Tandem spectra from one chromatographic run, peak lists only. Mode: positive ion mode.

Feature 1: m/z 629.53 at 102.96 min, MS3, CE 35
strong (>30%): 611.51
medium (5-30%): 229.13 293.28 331.50 355.48 383.61 405.39 461.47 509.31 519.59 537.65 555.64 557.46 573.61 583.58 612.11
weak (<5%): 179.20 317.48 439.73 446.62 495.72 499.71 501.69 513.46 531.70 555.02

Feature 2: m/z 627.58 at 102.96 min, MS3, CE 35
strong (>30%): 277.07 553.70 609.71
medium (5-30%): 261.56 267.44 269.47 307.12 313.36 331.45 353.27 400.79 427.53 437.37 499.23 512.06 517.60 523.83 535.72 541.42 553.00 573.64
weak (<5%): 259.04 283.08 295.03 351.62 479.53 543.50 555.59

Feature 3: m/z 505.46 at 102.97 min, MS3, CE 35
strong (>30%): 277.23
medium (5-30%): 160.99 171.03 173.26 179.04 207.36 351.33 403.15 487.58
weak (<5%): 211.00

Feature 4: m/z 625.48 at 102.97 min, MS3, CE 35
strong (>30%): 373.31
medium (5-30%): 390.83

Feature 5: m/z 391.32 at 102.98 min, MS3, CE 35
strong (>30%): 335.28
weak (<5%): 250.95

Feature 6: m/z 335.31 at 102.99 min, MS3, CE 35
strong (>30%): 215.71 235.13 251.25

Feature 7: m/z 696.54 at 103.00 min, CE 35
strong (>30%): 489.47 529.55 611.59 629.51
medium (5-30%): 471.43 503.37 511.43 515.64 547.44 628.40 646.44 647.55 664.47 678.39
weak (<5%): 435.34 506.22 514.96 517.40 593.43 665.57

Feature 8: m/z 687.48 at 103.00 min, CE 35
strong (>30%): 335.32 391.44 547.47 573.60 587.50 669.59
medium (5-30%): 317.35 319.39 333.49 353.30 375.34 389.27 390.69 409.23 546.33 548.31 560.97 567.38 570.34 572.85 585.51 588.44 601.78 668.20 670.55
weak (<5%): 445.49 447.50 561.69

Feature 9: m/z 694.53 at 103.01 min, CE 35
strong (>30%): 505.37 609.58 627.46 645.49 663.43
medium (5-30%): 333.36 335.34 351.46 447.36 527.44 535.59 545.49 567.65 676.19
weak (<5%): 259.37 275.17 337.30 515.17 529.54 533.30 583.55 591.63

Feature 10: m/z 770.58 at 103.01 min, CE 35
strong (>30%): 335.27 351.35 353.27
medium (5-30%): 253.11 277.09 284.31 350.17 369.32 375.60 391.64 399.65 400.52 417.19 475.59 477.75 489.44 491.50 529.11 545.38 579.49 603.51 609.64 621.42 634.56 681.70 703.66 721.48 752.27

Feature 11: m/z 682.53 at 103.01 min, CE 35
strong (>30%): 333.22 389.32 426.37 585.47 630.51 647.58 665.49
medium (5-30%): 193.92 310.29 317.32 334.46 372.18 390.12 391.40 427.55 435.55 521.26 526.64 530.64 569.92 584.41 597.83 612.46 615.25 627.25 645.11 645.73 670.28

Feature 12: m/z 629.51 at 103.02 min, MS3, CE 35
strong (>30%): 611.57
medium (5-30%): 265.25 383.42 439.43 505.56 519.43 531.57 555.56 593.57
weak (<5%): 269.12 299.40 317.31 367.63 403.30 427.71 501.43 537.52

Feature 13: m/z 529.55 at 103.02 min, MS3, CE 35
strong (>30%): 437.53 455.62 511.58
medium (5-30%): 152.18 173.12 213.40 223.18 285.21 331.38 349.58 353.64 357.52 363.36 367.05 375.30 419.44 445.65 467.69 473.40 475.49 485.14 493.44
weak (<5%): 189.23 311.39 315.52 325.33 367.71 471.45

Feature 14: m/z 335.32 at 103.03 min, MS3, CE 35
strong (>30%): 220.99

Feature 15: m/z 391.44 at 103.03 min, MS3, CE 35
strong (>30%): 335.40
medium (5-30%): 221.45

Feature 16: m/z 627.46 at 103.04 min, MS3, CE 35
strong (>30%): 277.28 609.70
medium (5-30%): 220.95 227.37 257.33 259.31 272.78 275.25 293.22 295.33 333.42 339.64 349.41 405.41 437.44 443.62 487.50 493.58 511.72 513.38 517.67 537.80 541.22 555.50 569.59 571.41 591.52
weak (<5%): 267.20

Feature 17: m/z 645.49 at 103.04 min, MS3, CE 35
strong (>30%): 627.49
medium (5-30%): 293.25 297.34 335.44 499.41 513.43 529.08 530.10 609.49
weak (<5%): 253.41 353.38 437.54 473.56

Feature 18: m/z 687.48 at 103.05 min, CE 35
strong (>30%): 335.38 391.42
medium (5-30%): 317.48 319.27 336.45 353.36 375.32 393.63 546.52 547.53 561.49 572.82 573.48 575.58 586.88 587.61 620.61 668.46 669.57
weak (<5%): 333.24 334.23 390.43 392.44 559.49 569.77 574.52 588.69 603.48

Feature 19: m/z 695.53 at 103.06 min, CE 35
strong (>30%): 628.52 646.02 646.75 664.55
medium (5-30%): 253.28 335.34 349.46 431.25 500.54 505.38 506.32 524.31 528.56 545.55 546.63 570.45 610.54 627.55 663.76 677.61
weak (<5%): 284.15 351.63 381.23 487.65 504.22 532.58 541.46 567.60

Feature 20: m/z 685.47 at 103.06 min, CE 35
strong (>30%): 317.20 333.30 335.42 373.38 389.32 391.43 545.45 555.56 557.51 559.52 571.43 585.49 667.75
medium (5-30%): 334.32 375.36 390.42 546.51 556.57 558.66 560.49 573.33 575.55 599.56 617.45 627.68 666.28 667.07 668.56

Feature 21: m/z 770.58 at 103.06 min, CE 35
strong (>30%): 245.60 335.36 351.31 384.38 703.52 721.50 751.87
medium (5-30%): 231.47 253.14 259.18 277.37 284.19 295.24 353.06 369.25 399.56 400.55 431.26 435.50 475.38 481.56 491.32 497.43 621.60 625.78 639.32 713.00 752.81

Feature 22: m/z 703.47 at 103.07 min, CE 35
strong (>30%): 335.24 351.29 391.33 573.49 577.51 591.53
medium (5-30%): 336.45 349.42 365.14 366.81 367.46 404.65 405.53 407.46 421.37 447.50 484.84 561.41 575.57 589.45 592.67 603.64 617.59 647.43 653.59 671.49 684.51 685.47

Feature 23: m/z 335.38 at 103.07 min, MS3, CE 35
strong (>30%): 128.99 159.13 220.66 225.13

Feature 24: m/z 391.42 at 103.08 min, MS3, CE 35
strong (>30%): 335.27
medium (5-30%): 107.52 221.01 373.76 381.96
weak (<5%): 277.23

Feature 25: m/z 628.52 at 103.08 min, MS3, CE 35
strong (>30%): 268.43 277.18 450.64 472.52 490.03 536.01 592.30 610.48
medium (5-30%): 232.26 242.31 258.20 278.20 295.23 328.52 332.29 336.53 352.23 392.56 410.45 473.51 487.30 499.39 501.27 511.61 528.44 536.70 564.55 609.37

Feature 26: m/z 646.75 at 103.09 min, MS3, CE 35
strong (>30%): 250.48 283.85 295.93 342.57 352.05 453.11 628.58
medium (5-30%): 619.23

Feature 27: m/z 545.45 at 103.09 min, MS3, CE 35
strong (>30%): 317.14 373.15

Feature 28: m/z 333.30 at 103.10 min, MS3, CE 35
strong (>30%): 244.65
medium (5-30%): 291.37 315.40

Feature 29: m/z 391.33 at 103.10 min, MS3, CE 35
strong (>30%): 279.20 335.39
medium (5-30%): 133.25 219.54

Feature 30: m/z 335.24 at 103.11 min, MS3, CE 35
strong (>30%): 317.56

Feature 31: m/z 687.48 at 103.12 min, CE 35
strong (>30%): 335.26 391.33 547.44 572.94 587.48
medium (5-30%): 219.15 301.23 317.39 333.18 336.21 353.49 376.41 393.39 406.35 437.33 531.48 546.30 556.29 561.80 569.71 573.68 574.58 576.38 616.77 654.85 669.25 669.96 670.69

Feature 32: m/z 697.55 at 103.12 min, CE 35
strong (>30%): 529.49 530.45 612.50 629.53 630.47
medium (5-30%): 277.17 335.44 385.95 466.29 471.45 477.23 490.59 504.49 508.19 514.67 516.70 518.49 535.71 545.65 547.07 571.99 594.21 601.46 611.46 628.53 666.73 679.11 679.72

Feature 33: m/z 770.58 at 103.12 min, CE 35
strong (>30%): 277.19 335.34 351.38 353.28 399.55 473.41 497.38 603.36 621.55
medium (5-30%): 259.02 293.29 369.36 400.60 453.39 457.47 491.33 559.56 563.53 577.43 585.54 597.65 610.28 669.17 685.85 696.45 703.88 721.54 752.91

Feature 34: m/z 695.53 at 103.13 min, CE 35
strong (>30%): 506.46 627.44 628.48 646.44 664.51
medium (5-30%): 351.40 421.26 470.75 483.60 493.45 505.51 545.44 546.12 609.64 610.54 645.35 677.55
weak (<5%): 237.18 335.43 336.28 353.16 448.46 518.52 532.54 546.89 556.25 659.58 663.34

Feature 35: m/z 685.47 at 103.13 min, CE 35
strong (>30%): 333.20 335.37 373.43 389.39 391.38 545.54 557.50 559.46 571.69 586.40 599.46 667.01 667.72
medium (5-30%): 317.32 351.32 372.43 521.35 546.41 555.74 558.66 575.48 585.39 587.62 601.42 615.51 617.64 643.24 668.52

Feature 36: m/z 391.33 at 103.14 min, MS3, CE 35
strong (>30%): 335.37
medium (5-30%): 263.19
weak (<5%): 112.82 251.24 279.42 321.04 336.69

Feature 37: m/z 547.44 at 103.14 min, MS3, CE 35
strong (>30%): 375.37 529.69

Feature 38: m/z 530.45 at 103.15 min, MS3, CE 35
strong (>30%): 438.47 456.28 512.56
medium (5-30%): 197.09 243.34 245.27 270.34 331.32 343.23 364.14 372.46 392.75 420.54 424.73 437.23 474.46 476.66 494.99
weak (<5%): 234.16 340.31 350.12

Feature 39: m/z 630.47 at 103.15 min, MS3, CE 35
strong (>30%): 555.64 612.48
medium (5-30%): 241.40 279.28 303.42 336.38 384.33 396.73 422.67 458.53 506.31 512.65 516.58 532.72
weak (<5%): 313.31 367.52 519.08

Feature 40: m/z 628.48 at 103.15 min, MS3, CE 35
strong (>30%): 277.50 460.63 502.48 610.54
medium (5-30%): 186.62 235.25 255.26 260.50 278.38 335.57 340.22 393.47 420.48 458.36 462.63 518.78

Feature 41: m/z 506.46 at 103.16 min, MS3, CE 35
strong (>30%): 185.89 278.02 296.29 488.32
medium (5-30%): 199.04

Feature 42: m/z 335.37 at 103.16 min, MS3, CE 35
strong (>30%): 317.45
medium (5-30%): 224.92 279.37

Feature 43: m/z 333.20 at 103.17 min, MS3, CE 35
strong (>30%): 314.85
medium (5-30%): 301.39

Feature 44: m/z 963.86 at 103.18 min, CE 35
strong (>30%): 625.53
medium (5-30%): 373.34 429.44 643.04 666.19 889.92

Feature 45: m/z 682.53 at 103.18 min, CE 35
strong (>30%): 295.19 333.60 369.44 425.47 462.20 489.35 615.64 621.36 647.43
medium (5-30%): 222.85 248.28 269.47 277.42 331.53 385.41 391.43 445.64 471.75 485.12 507.61 547.56 555.53 597.32 601.87 627.83 645.40 646.17 665.08

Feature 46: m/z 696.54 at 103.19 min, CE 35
strong (>30%): 529.68 530.60 612.48 629.59 630.64
medium (5-30%): 293.48 335.48 338.79 434.06 435.39 471.52 489.62 490.43 501.47 504.54 508.21 511.13 521.46 544.50 546.39 547.79 559.64 594.78 611.46 648.79 666.22 679.52
weak (<5%): 318.38

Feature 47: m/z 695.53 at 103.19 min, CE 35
strong (>30%): 505.32 506.39 627.46 628.52 646.41 664.46
medium (5-30%): 277.27 351.14 352.09 515.60 528.48 530.53 545.54 546.44 547.59 609.51 610.43 645.55 663.62 676.14 676.93
weak (<5%): 259.01 318.45 331.42 354.26 412.22 524.06 553.47

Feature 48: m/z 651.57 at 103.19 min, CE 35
strong (>30%): 369.23 577.61
medium (5-30%): 247.29 294.49 351.33 595.29 633.82
weak (<5%): 311.41 327.26 399.20 540.73

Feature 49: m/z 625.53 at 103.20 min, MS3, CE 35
strong (>30%): 373.38 391.21
medium (5-30%): 355.10 371.38 414.32
weak (<5%): 388.80

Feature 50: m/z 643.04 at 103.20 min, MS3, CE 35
strong (>30%): 364.05 410.26

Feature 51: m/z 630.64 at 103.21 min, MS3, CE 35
strong (>30%): 295.02 367.37 370.29 386.88 394.30 404.32 504.63 554.79 612.27 612.88
medium (5-30%): 173.15 280.30 334.42 335.31 357.65 373.85 407.03 426.55 503.30 532.26 536.21 538.20

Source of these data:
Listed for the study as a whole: food metagenome, blank sample
Acquired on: LTQ-FT (Thermo Fisher Scientific)
This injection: food: Pork hum; organism: food metagenome
Dataset: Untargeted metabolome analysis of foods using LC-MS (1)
